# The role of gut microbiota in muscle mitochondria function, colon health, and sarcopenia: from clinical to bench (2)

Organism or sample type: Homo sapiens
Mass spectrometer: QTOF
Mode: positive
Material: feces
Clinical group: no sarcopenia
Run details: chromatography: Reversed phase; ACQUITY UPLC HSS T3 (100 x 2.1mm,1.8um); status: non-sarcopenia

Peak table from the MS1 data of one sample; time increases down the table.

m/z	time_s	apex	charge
295.115	187	2.5e2	-
165.091	188	8.6e2	-
79.055	188	3.9e2	-
387.156	188	1.2e3	-
185.117	188	8.5e2	-
235.110	188	6.9e2	-
113.060	188	6.2e2	-
171.102	188	5.7e2	-
141.091	188	4.8e2	-
340.175	188	4.7e2	-
107.085	188	3.4e2	-
109.064	189	5.4e2	-
53.020	189	4.6e2	-
191.107	189	3.7e2	-
215.126	189	5.4e2	-
311.147	189	3.5e2	-
71.953	189	3.4e2	-
399.127	190	9.9e2	-
318.228	190	4.9e2	-
307.114	190	2.8e2	-
274.105	191	7.5e2	-
97.065	191	4.7e2	-
374.228	191	3.7e2	-
94.041	191	3.6e2	-
86.061	191	6.3e2	-
302.153	191	4.4e2	-
307.238	191	3.7e2	-
177.948	191	3.4e2	-
199.090	191	3.2e2	-
136.922	191	2.9e2	-
655.276	192	6.2e2	-
282.170	192	6.0e2	-
262.981	192	3.5e2	-
249.111	192	4.3e2	-
122.964	192	3.2e2	-
340.259	193	7.7e2	-
169.078	193	5.8e2	-
127.075	193	5.0e2	-
131.930	193	4.1e2	-
446.258	194	5.2e2	-
149.096	194	4.4e2	-
223.133	194	2.8e2	-
444.243	194	1.2e3	-
453.209	194	7.5e2	-
211.133	194	6.5e2	-
239.126	194	4.2e2	-
269.175	195	1.0e3	-
99.044	195	9.2e2	-
415.253	195	7.9e2	-
359.228	195	7.8e2	-
291.084	195	6.0e2	-
241.143	195	2.8e2	-
209.117	195	9.6e2	-
283.111	195	4.0e2	-
125.060	195	3.2e2	-
258.206	196	5.8e2	-
285.098	196	3.7e2	-
332.212	196	5.5e2	-
191.023	197	2.9e2	-
282.191	197	8.3e2	-
502.284	197	5.4e2	-
507.240	198	4.2e2	-
338.968	198	2.8e2	-
293.098	199	3.2e2	-
516.300	200	5.2e2	-
262.981	200	3.8e2	-
270.206	200	6.0e2	-
209.080	200	4.1e2	-
375.131	201	3.6e2	-
120.081	201	6.2e2	-
343.173	201	3.4e2	-
393.151	202	9.5e2	-
497.234	203	7.8e2	-
332.210	203	4.9e2	-
131.950	203	3.1e2	-
163.075	203	3.2e2	-
422.998	204	1.1e3	-
436.973	204	5.0e2	-
253.105	204	4.2e2	-
496.986	204	3.8e2	-
713.316	204	3.0e2	-
578.278	204	9.1e2	1
337.101	204	5.5e2	-
502.284	204	3.8e2	-
316.223	204	3.6e2	-
151.075	204	3.1e2	-
183.094	205	1.2e3	-
374.228	205	8.6e2	-
556.296	205	6.4e2	-
321.094	205	5.9e2	-
115.076	205	4.4e2	-
253.143	205	3.6e2	-
213.113	205	3.5e2	-
434.257	205	3.3e2	-
97.065	205	2.9e2	-
537.250	206	3.9e2	-
449.198	206	5.2e2	-
85.065	206	2.5e2	-
555.250	207	9.0e2	-
444.244	207	3.8e2	-
214.144	207	1.0e3	-
493.225	207	9.1e2	-
159.992	207	3.5e2	-
488.268	207	3.2e2	-
625.266	208	1.0e3	-
560.326	208	7.4e2	-
124.076	208	5.9e2	-
565.282	208	5.8e2	-
285.130	208	4.6e2	-
94.041	208	3.4e2	-
171.101	208	2.6e2	-
165.091	208	7.5e2	-
111.044	208	3.9e2	-
184.097	209	8.3e2	-
361.204	209	2.8e2	-
318.181	210	9.4e2	-
144.081	210	4.4e2	-
68.995	210	3.4e2	-
541.261	211	5.4e2	-
230.013	211	1.2e3	-
174.055	211	8.5e2	-
170.118	211	7.6e2	-
207.100	211	7.3e2	-
245.186	211	7.2e2	-
128.050	211	5.7e2	-
97.065	211	2.8e2	-
309.131	211	2.8e2	-
195.102	212	3.3e2	-
236.030	212	3.0e2	-
225.111	212	9.7e2	-
263.089	212	6.8e2	-
633.140	212	4.0e2	-
91.055	212	3.9e2	-
153.091	213	4.5e2	-
107.049	213	3.7e2	-
537.249	213	3.3e2	-
345.143	213	7.4e2	-
191.107	213	7.0e2	-
669.292	213	6.9e2	-
169.122	213	6.0e2	-
313.156	213	5.7e2	-
344.254	213	4.8e2	-
163.113	213	2.9e2	-
70.981	213	2.9e2	-
149.096	214	6.2e2	-
253.146	214	5.6e2	-
85.065	214	5.5e2	-
131.086	214	4.4e2	-
151.075	214	4.3e2	-
94.041	214	3.3e2	-
98.962	214	3.8e2	-
141.091	214	3.0e2	-
267.159	214	2.9e2	-
131.950	214	2.9e2	-
121.101	214	2.8e2	-
130.160	214	2.6e2	-
604.353	215	1.0e3	-
609.308	215	6.9e2	-
107.085	215	3.6e2	-
193.123	215	2.5e2	-
294.205	215	3.5e2	-
282.170	216	8.7e2	-
265.106	216	6.0e2	-
214.107	216	5.4e2	-
503.277	216	4.9e2	-
283.115	216	4.6e2	-
713.317	216	3.8e2	-
285.131	216	3.8e2	-
177.948	216	3.7e2	-
332.218	216	4.1e2	-
53.019	216	2.9e2	-
125.026	216	2.5e2	-
267.120	217	7.8e2	-
95.049	217	6.3e2	-
453.343	217	6.1e2	-
269.137	217	5.5e2	-
310.179	217	4.7e2	-
354.199	217	4.1e2	-
475.325	217	3.8e2	-
107.967	217	3.4e2	-
311.147	217	3.3e2	-
71.953	217	2.6e2	-
241.105	217	6.5e2	-
372.144	217	5.2e2	-
109.065	218	5.5e2	-
111.044	218	3.5e2	-
255.122	218	3.0e2	-
600.370	219	6.9e2	-
125.096	219	6.7e2	-
356.186	219	6.3e2	-
283.152	219	5.7e2	-
622.352	219	4.3e2	-
345.142	220	5.5e2	-
433.236	220	4.8e2	-
71.049	220	3.8e2	-
369.164	220	3.3e2	-
68.995	220	3.2e2	-
257.137	220	2.9e2	-
87.044	220	8.5e2	-
323.159	220	7.3e2	-
297.132	220	2.8e2	-
648.378	221	1.2e3	-
318.181	221	7.4e2	-
155.070	221	7.2e2	-
214.108	221	6.8e2	-
141.040	221	3.8e2	-
653.334	221	5.1e2	-
93.070	221	5.0e2	-
372.144	221	3.9e2	-
141.091	222	4.1e2	-
85.029	222	3.1e2	-
133.102	222	3.1e2	-
113.060	222	6.3e2	-
127.075	222	4.6e2	-
262.981	222	3.4e2	-
149.096	223	2.9e2	-
195.102	223	2.6e2	-
338.967	223	2.9e2	-
177.948	224	3.1e2	-
107.967	224	2.9e2	-
395.226	224	5.0e2	-
337.173	225	8.2e2	-
255.158	225	3.6e2	-
111.081	225	3.3e2	-
639.281	225	3.3e2	-
611.251	226	7.3e2	-
436.174	226	3.6e2	-
151.112	226	4.5e2	-
502.284	226	3.6e2	-
692.404	227	1.2e3	-
697.360	227	6.3e2	-
159.992	227	3.5e2	-
454.200	227	3.5e2	-
271.152	227	3.1e2	-
151.075	228	4.3e2	-
94.041	228	4.5e2	-
107.967	228	2.4e2	-
95.086	229	6.3e2	-
155.107	229	6.0e2	-
657.364	229	1.1e3	-
346.221	229	3.0e2	-
274.163	229	2.3e2	-
265.141	230	4.9e2	-
227.156	230	3.3e2	-
172.133	231	4.8e2	-
263.126	231	4.0e2	-
490.321	231	3.4e2	-
283.115	231	2.8e2	-
279.120	232	7.5e2	-
683.307	232	5.1e2	-
111.044	232	4.3e2	-
309.130	232	3.2e2	-
255.121	232	3.1e2	-
736.429	232	1.1e3	-
350.233	232	9.9e2	-
181.105	232	5.4e2	-
211.096	232	4.7e2	-
385.219	232	4.5e2	-
125.026	232	4.0e2	-
193.085	232	3.6e2	-
194.115	232	2.7e2	-
93.070	233	4.3e2	-
268.137	233	4.1e2	-
634.325	233	4.0e2	-
639.281	234	7.8e2	-
259.202	234	4.7e2	-
358.222	234	3.1e2	-
211.133	234	1.2e3	-
307.164	234	8.4e2	-
97.065	234	4.1e2	-
153.091	234	2.5e2	-
223.132	235	1.0e3	-
701.390	235	9.5e2	-
342.133	235	8.5e2	-
329.148	235	4.9e2	-
199.095	235	3.8e2	-
265.106	235	3.5e2	-
163.112	235	3.0e2	-
404.170	235	1.1e3	-
107.086	235	4.8e2	-
81.034	235	4.3e2	-
137.096	235	3.4e2	-
274.163	235	2.9e2	-
215.128	235	2.5e2	-
211.034	236	8.1e2	-
162.055	236	7.7e2	-
222.076	236	7.6e2	-
251.126	236	6.8e2	-
727.334	236	4.4e2	-
815.348	236	2.6e2	-
239.127	236	1.2e3	-
183.101	236	1.2e3	-
237.110	236	8.7e2	-
281.136	236	8.4e2	-
265.038	236	8.0e2	-
223.094	236	6.6e2	-
79.055	236	6.4e2	-
183.138	236	4.9e2	-
205.122	236	4.1e2	-
193.122	236	4.0e2	-
287.020	236	3.6e2	-
323.147	236	2.7e2	-
197.117	237	8.3e2	-
780.456	237	6.5e2	-
246.044	237	6.0e2	-
401.724	237	5.2e2	-
113.097	237	4.4e2	-
297.131	237	4.1e2	-
71.049	237	4.0e2	-
323.185	237	3.8e2	-
416.263	237	3.6e2	-
81.070	237	7.5e2	-
337.164	237	5.8e2	-
199.133	237	5.4e2	-
358.269	237	4.6e2	-
77.039	237	3.4e2	-
299.148	237	2.8e2	-
111.081	237	2.8e2	-
85.029	237	2.7e2	-
99.044	238	8.9e2	-
434.257	238	8.6e2	-
221.116	238	7.7e2	-
505.292	238	5.1e2	-
372.273	238	3.6e2	-
179.107	238	5.6e2	-
380.243	238	3.7e2	-
267.158	238	3.2e2	-
281.175	239	5.3e2	-
339.178	239	5.3e2	-
400.138	239	3.0e2	-
258.170	239	2.6e2	-
745.416	239	5.1e2	-
379.250	239	4.3e2	-
321.168	239	4.2e2	-
107.049	239	3.3e2	-
529.293	240	9.8e2	-
307.164	240	6.9e2	-
214.987	240	4.0e2	-
494.237	240	1.1e3	-
196.033	240	3.1e2	-
202.049	241	9.8e2	-
329.148	241	4.5e2	-
237.059	241	3.9e2	-
278.036	241	3.8e2	-
257.174	241	3.1e2	-
270.170	241	1.2e3	-
639.282	241	6.4e2	-
824.482	241	5.6e2	-
192.102	241	4.0e2	-
141.040	241	2.8e2	-
325.162	241	2.4e2	-
288.180	242	1.2e3	-
181.123	242	1.1e3	-
273.168	242	9.6e2	-
307.114	242	4.3e2	-
153.091	242	3.1e2	-
347.107	242	1.0e3	-
195.062	242	7.8e2	-
325.124	242	5.3e2	-
72.938	242	4.2e2	-
297.168	243	6.3e2	-
508.216	243	7.7e2	-
350.232	243	4.9e2	-
784.486	244	7.8e2	-
403.739	244	6.8e2	-
401.262	244	6.3e2	-
564.820	244	5.0e2	-
304.049	244	3.7e2	-
307.022	244	2.7e2	-
222.076	244	5.9e2	-
250.045	244	5.1e2	-
188.070	244	3.2e2	-
244.028	245	1.2e3	-
449.102	245	6.8e2	-
285.055	245	4.4e2	-
198.023	245	4.3e2	-
562.343	245	4.3e2	-
160.075	245	4.1e2	-
367.202	245	3.9e2	-
89.060	245	3.1e2	-
164.071	246	1.1e3	-
375.129	246	3.5e2	-
442.170	247	8.1e2	-
109.101	247	6.5e2	-
609.179	247	5.5e2	-
475.291	247	4.5e2	-
123.081	247	4.1e2	-
265.141	247	3.5e2	-
584.357	247	6.2e2	2
586.833	247	5.5e2	-
828.514	248	6.6e2	-
285.131	248	4.5e2	-
295.152	248	8.1e2	-
425.753	248	4.4e2	-
253.105	248	3.1e2	-
356.149	249	1.3e3	-
255.158	249	8.1e2	-
606.368	250	6.9e2	2
239.164	250	5.3e2	-
607.311	250	4.6e2	-
